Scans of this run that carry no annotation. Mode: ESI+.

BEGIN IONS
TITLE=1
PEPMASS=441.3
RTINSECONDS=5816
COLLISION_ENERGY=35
134.9 6
138.8 4
168.9 17
183.1 12
190.9 5
213.0 4
223.2 8
235.3 16
237.2 34
239.3 7
271.2 4
283.2 10
299.1 8
301.2 6
309.3 7
315.4 6
323.7 5
327.2 8
333.1 50
345.3 100
353.3 4
362.1 5
363.3 22
367.0 15
368.0 81
371.4 7
381.0 9
385.7 8
397.3 10
398.0 4
400.3 5
404.7 12
406.6 7
411.0 7
413.5 4
423.3 98
END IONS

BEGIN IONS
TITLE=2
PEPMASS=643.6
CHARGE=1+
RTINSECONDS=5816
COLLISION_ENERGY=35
220.4 4
242.9 2
294.9 4
307.2 6
308.3 5
309.4 7
335.4 100
336.5 52
337.5 9
371.0 3
381.3 2
393.4 3
403.1 3
428.2 3
435.2 4
447.5 2
474.6 2
515.3 4
525.5 6
533.7 4
539.3 5
541.2 6
553.2 7
576.4 4
584.8 5
585.5 3
594.2 7
596.7 5
598.6 7
601.7 3
602.5 2
607.1 8
609.6 2
613.7 4
625.3 48
626.3 5
END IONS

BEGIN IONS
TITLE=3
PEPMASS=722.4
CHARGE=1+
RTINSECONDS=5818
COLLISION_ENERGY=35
227.2 3
237.2 5
238.4 9
247.0 4
248.2 5
279.1 7
298.0 5
333.2 11
343.3 5
345.3 17
346.1 6
363.5 12
364.3 12
369.2 7
394.4 4
423.0 5
429.1 3
441.1 100
442.1 80
448.0 4
457.0 3
485.4 4
496.5 4
515.1 3
543.5 3
593.2 4
607.3 7
649.3 10
662.4 4
663.6 9
680.5 4
686.9 13
688.0 11
688.9 6
704.4 27
705.3 9
END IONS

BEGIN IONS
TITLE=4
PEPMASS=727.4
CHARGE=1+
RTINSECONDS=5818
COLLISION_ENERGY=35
287.2 2
391.1 3
463.3 47
464.4 3
481.3 100
482.3 7
625.3 2
708.5 2
709.6 2
END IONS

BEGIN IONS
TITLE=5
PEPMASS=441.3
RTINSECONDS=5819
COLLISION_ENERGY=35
135.1 8
136.6 16
188.9 7
197.1 7
213.1 8
215.3 12
237.3 58
253.1 8
255.1 12
271.4 7
279.3 29
287.2 12
295.0 18
309.3 26
315.3 16
327.2 12
333.3 71
335.2 11
345.2 72
352.1 18
353.5 11
363.3 100
366.1 11
367.8 94
371.4 8
379.4 8
381.2 20
385.7 46
387.3 11
395.4 12
399.7 15
409.4 11
422.5 39
423.3 81
435.3 9
441.3 8
END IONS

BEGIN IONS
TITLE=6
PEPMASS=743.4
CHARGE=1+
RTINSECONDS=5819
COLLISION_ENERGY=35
271.6 7
283.3 10
287.3 11
322.1 6
387.4 7
393.2 8
433.3 7
436.0 12
443.4 10
449.4 27
458.2 9
476.2 18
477.4 9
479.2 8
483.3 7
497.5 18
507.2 7
521.1 8
527.4 16
546.7 7
563.4 58
564.3 19
565.5 8
579.5 7
585.6 7
595.2 11
623.1 7
637.3 10
656.9 10
657.6 8
682.5 7
693.7 14
711.8 13
716.8 29
725.6 100
726.4 22
END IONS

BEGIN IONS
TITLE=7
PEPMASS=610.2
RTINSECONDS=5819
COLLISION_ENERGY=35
221.0 6
267.0 20
281.0 10
355.1 100
370.9 4
415.0 2
576.9 3
591.4 3
592.5 6
END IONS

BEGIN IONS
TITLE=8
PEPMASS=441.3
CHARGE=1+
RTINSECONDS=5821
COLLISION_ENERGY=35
165.0 5
179.2 5
187.1 18
217.2 6
219.1 11
229.1 11
235.4 20
237.1 14
242.2 7
251.5 4
255.1 4
258.9 5
269.0 7
280.4 14
287.1 8
301.3 5
307.5 7
317.0 7
328.6 6
333.1 48
342.2 5
345.3 60
353.3 15
363.3 37
367.7 95
381.3 13
383.3 9
385.6 16
397.5 14
399.8 12
405.2 4
408.9 7
413.4 10
423.1 100
423.8 4
441.4 12
END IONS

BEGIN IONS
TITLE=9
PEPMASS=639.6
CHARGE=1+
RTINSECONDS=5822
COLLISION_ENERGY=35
205.0 2
366.5 4
369.3 5
371.3 6
373.1 3
387.1 6
389.3 39
406.1 7
406.9 18
509.5 3
549.8 3
551.3 4
561.3 3
562.3 3
563.2 4
564.3 2
579.3 47
580.5 19
597.0 8
603.4 3
606.1 2
607.3 14
609.6 2
610.4 8
611.4 13
621.4 100
622.4 20
624.4 16
625.2 3
END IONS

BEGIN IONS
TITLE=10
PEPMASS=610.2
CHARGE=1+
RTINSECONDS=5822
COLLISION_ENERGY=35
221.0 4
267.1 21
281.1 9
284.9 5
355.0 100
370.9 4
414.9 3
591.5 4
592.5 5
END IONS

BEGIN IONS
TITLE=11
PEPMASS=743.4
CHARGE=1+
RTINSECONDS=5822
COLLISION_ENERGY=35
227.2 6
238.9 18
363.4 9
374.4 6
393.3 7
395.6 21
411.9 7
434.2 11
449.5 16
465.4 12
467.2 25
481.4 6
498.7 10
505.4 7
508.8 9
523.2 8
557.5 6
563.4 32
564.3 9
581.4 7
617.4 7
623.4 9
628.1 8
631.2 7
636.4 6
655.2 11
657.1 7
669.3 18
677.3 13
680.7 12
684.5 6
699.7 13
701.4 6
707.7 29
725.6 100
726.5 16
END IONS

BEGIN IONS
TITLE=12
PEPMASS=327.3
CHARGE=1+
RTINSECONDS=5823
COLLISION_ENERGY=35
109.0 2
110.9 2
112.0 2
129.0 5
129.9 2
144.0 2
156.0 2
200.1 2
214.1 5
227.1 2
228.1 6
250.2 8
282.3 6
292.2 4
310.2 100
END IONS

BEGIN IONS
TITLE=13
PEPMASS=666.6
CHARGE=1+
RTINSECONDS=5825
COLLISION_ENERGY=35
256.5 11
287.1 65
308.3 15
311.4 20
342.5 13
387.2 17
393.4 18
399.0 16
439.6 14
452.6 17
463.5 15
469.5 12
478.4 11
499.4 12
506.8 19
524.1 29
535.0 30
540.1 11
553.4 18
554.2 14
555.6 11
599.4 11
604.9 39
606.5 20
609.2 15
610.4 52
613.0 11
617.5 21
621.6 19
630.9 44
635.3 100
637.2 12
638.8 15
648.0 34
649.0 46
650.7 11
END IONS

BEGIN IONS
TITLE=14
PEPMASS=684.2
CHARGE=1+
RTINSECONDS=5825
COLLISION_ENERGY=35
207.0 3
267.0 4
281.1 5
325.0 7
341.0 52
355.1 17
358.5 6
429.0 100
625.4 4
665.4 2
666.3 2
END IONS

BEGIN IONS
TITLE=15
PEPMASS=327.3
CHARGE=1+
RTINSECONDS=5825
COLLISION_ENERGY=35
128.8 2
213.1 2
214.1 6
228.1 5
250.2 6
282.1 3
292.2 4
310.2 100
END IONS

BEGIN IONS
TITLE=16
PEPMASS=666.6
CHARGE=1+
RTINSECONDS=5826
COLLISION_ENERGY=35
255.3 13
287.2 100
327.1 11
337.5 13
341.2 19
356.7 13
371.2 11
377.4 14
387.2 13
417.3 17
429.0 35
449.3 18
463.2 13
469.4 10
487.3 18
493.3 26
534.8 24
535.5 20
551.6 23
552.5 11
553.6 12
562.6 15
575.7 19
577.4 11
600.3 14
603.2 18
605.5 17
607.4 32
618.5 15
623.9 22
631.1 11
632.0 51
635.3 55
637.1 24
648.8 43
649.4 82
END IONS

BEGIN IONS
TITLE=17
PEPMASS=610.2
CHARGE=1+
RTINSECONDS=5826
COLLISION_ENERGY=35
221.0 4
250.9 2
266.9 18
281.1 10
285.0 3
355.0 100
371.1 4
577.0 3
591.4 2
592.4 4
END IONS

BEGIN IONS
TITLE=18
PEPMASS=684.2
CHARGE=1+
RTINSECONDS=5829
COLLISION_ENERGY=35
267.0 6
281.1 3
325.0 7
341.0 64
355.1 26
358.3 3
358.9 4
373.2 2
429.1 100
445.0 2
625.4 3
665.3 3
666.4 3
END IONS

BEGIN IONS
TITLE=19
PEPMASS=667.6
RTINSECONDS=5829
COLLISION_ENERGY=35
279.1 11
287.2 50
324.9 7
328.1 5
333.1 5
355.0 4
389.2 4
391.1 8
401.3 4
417.2 7
429.1 43
439.4 13
457.5 4
462.5 4
466.2 7
467.5 9
509.2 5
515.5 6
521.1 4
525.6 4
527.2 6
529.5 4
535.0 17
537.4 4
542.9 5
551.1 4
555.5 5
609.6 6
618.5 4
621.4 7
625.9 7
636.2 12
637.4 22
649.4 100
650.7 22
658.3 4
END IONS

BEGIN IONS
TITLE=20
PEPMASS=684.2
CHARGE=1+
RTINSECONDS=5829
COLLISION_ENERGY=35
207.0 3
221.0 3
251.0 4
267.0 5
281.0 4
282.0 3
325.0 7
326.2 4
341.0 64
342.0 35
355.0 21
356.0 21
358.6 5
359.7 5
381.7 3
429.0 100
430.0 83
625.5 9
626.5 5
642.9 5
643.8 2
666.4 4
667.3 4
END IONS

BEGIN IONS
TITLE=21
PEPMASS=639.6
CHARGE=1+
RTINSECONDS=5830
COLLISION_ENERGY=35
215.1 3
309.3 3
319.2 3
345.2 3
368.3 3
371.2 13
387.0 16
387.7 5
389.3 48
405.1 2
406.8 36
444.5 4
493.1 3
509.3 7
550.0 4
551.2 7
553.4 3
561.1 5
562.5 6
563.3 7
572.1 3
578.7 6
579.4 58
580.5 34
590.5 4
593.4 3
597.3 3
607.3 7
610.4 15
611.5 22
612.3 2
621.4 100
622.3 25
624.4 18
625.3 4
639.2 4
END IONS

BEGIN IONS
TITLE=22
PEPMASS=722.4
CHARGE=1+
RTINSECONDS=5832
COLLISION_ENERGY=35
247.2 3
279.2 2
327.2 5
333.2 10
345.3 23
363.2 8
381.2 3
409.2 3
423.1 5
441.1 100
637.4 2
661.7 2
662.7 4
686.2 2
687.0 7
691.5 3
703.4 8
END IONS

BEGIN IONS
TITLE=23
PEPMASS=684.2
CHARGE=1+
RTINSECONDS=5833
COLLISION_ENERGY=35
221.1 4
267.0 6
281.0 4
325.0 6
341.0 57
355.1 23
358.5 8
429.0 100
444.9 2
625.5 3
665.2 3
666.3 3
END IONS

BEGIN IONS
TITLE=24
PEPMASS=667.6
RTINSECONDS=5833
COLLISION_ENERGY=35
287.2 68
288.0 9
311.4 14
320.6 8
341.0 11
355.1 12
365.3 12
389.2 7
391.4 26
403.1 8
415.3 12
417.3 29
423.4 9
429.1 20
433.4 11
439.3 7
445.5 8
449.1 9
453.3 7
455.3 8
465.3 9
487.2 11
535.2 73
537.4 14
563.2 7
577.4 7
582.1 8
604.0 9
607.4 8
621.3 8
636.4 16
637.3 15
639.7 7
648.7 8
649.5 100
650.7 31
END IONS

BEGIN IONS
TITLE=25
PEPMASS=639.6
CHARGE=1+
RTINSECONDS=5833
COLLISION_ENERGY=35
205.1 5
219.2 4
311.4 3
333.5 5
335.2 3
341.2 3
345.3 3
369.4 11
371.2 10
387.2 11
389.4 56
406.9 22
435.4 3
522.5 3
535.4 3
537.2 4
550.5 5
551.4 6
552.3 5
561.4 5
563.4 5
565.3 5
579.4 82
580.4 30
589.5 3
593.5 4
594.7 4
597.4 5
607.4 10
608.4 4
610.3 12
611.5 26
621.3 100
622.5 22
624.4 29
625.5 3
END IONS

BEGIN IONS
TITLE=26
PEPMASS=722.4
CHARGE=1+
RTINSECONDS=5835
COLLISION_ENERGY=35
237.2 4
317.2 2
327.3 3
333.2 5
345.4 19
363.3 8
381.1 4
441.0 100
686.8 7
703.5 3
END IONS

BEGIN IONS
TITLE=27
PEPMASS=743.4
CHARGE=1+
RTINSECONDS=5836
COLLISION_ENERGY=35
287.1 13
351.4 11
375.5 14
393.4 14
404.1 13
435.3 15
444.3 16
449.0 17
453.4 14
455.3 15
461.1 19
467.3 23
479.3 19
485.3 10
499.1 16
527.5 20
529.4 13
563.5 37
579.6 15
581.6 18
589.6 22
624.4 12
627.5 27
645.5 21
649.2 11
663.5 23
667.5 38
672.6 13
679.2 15
685.8 18
696.6 21
699.5 19
707.6 25
724.6 100
725.4 62
726.8 31
END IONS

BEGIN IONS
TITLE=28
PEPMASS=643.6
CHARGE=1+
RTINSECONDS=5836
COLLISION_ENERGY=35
225.1 3
273.2 4
277.1 4
291.2 5
308.4 8
309.5 4
318.3 4
319.0 8
327.1 5
333.2 3
335.3 100
336.4 33
337.4 17
349.3 4
373.3 5
382.9 6
395.5 3
401.1 4
406.3 5
415.3 4
419.4 8
451.6 4
455.2 4
471.5 5
495.8 7
555.3 3
557.2 4
569.3 4
576.6 4
593.9 3
595.9 4
606.9 4
607.7 9
614.9 4
625.3 42
626.2 15
END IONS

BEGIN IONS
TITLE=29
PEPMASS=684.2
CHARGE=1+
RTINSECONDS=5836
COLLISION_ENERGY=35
205.1 2
207.2 3
221.2 4
251.0 3
267.1 3
268.2 4
281.1 5
295.7 3
325.1 7
326.0 8
341.0 52
342.0 43
355.0 17
356.1 14
358.6 9
359.7 5
429.0 89
430.1 100
444.7 5
624.8 3
625.5 9
626.2 4
626.9 2
635.3 2
643.7 2
666.3 5
667.3 6
END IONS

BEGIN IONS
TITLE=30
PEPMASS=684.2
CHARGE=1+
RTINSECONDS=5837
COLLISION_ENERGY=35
207.0 3
220.9 3
250.8 4
266.9 4
269.2 7
325.0 8
325.9 2
327.1 4
341.0 48
342.0 30
343.1 49
355.1 12
356.1 12
357.1 17
358.8 2
359.8 5
361.0 2
417.0 3
429.0 66
430.0 68
431.0 100
513.1 2
527.3 2
541.4 2
610.8 2
626.1 9
626.8 5
627.6 3
644.2 3
645.0 3
649.6 4
667.6 11
668.4 3
END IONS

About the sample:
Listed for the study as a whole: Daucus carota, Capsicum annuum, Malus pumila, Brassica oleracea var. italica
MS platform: LTQ-FT (Thermo Fisher Scientific)
Sample: organism: Capsicum annuum; tissue: fruit; isolate: KDRI2022_SE62_KP008
Data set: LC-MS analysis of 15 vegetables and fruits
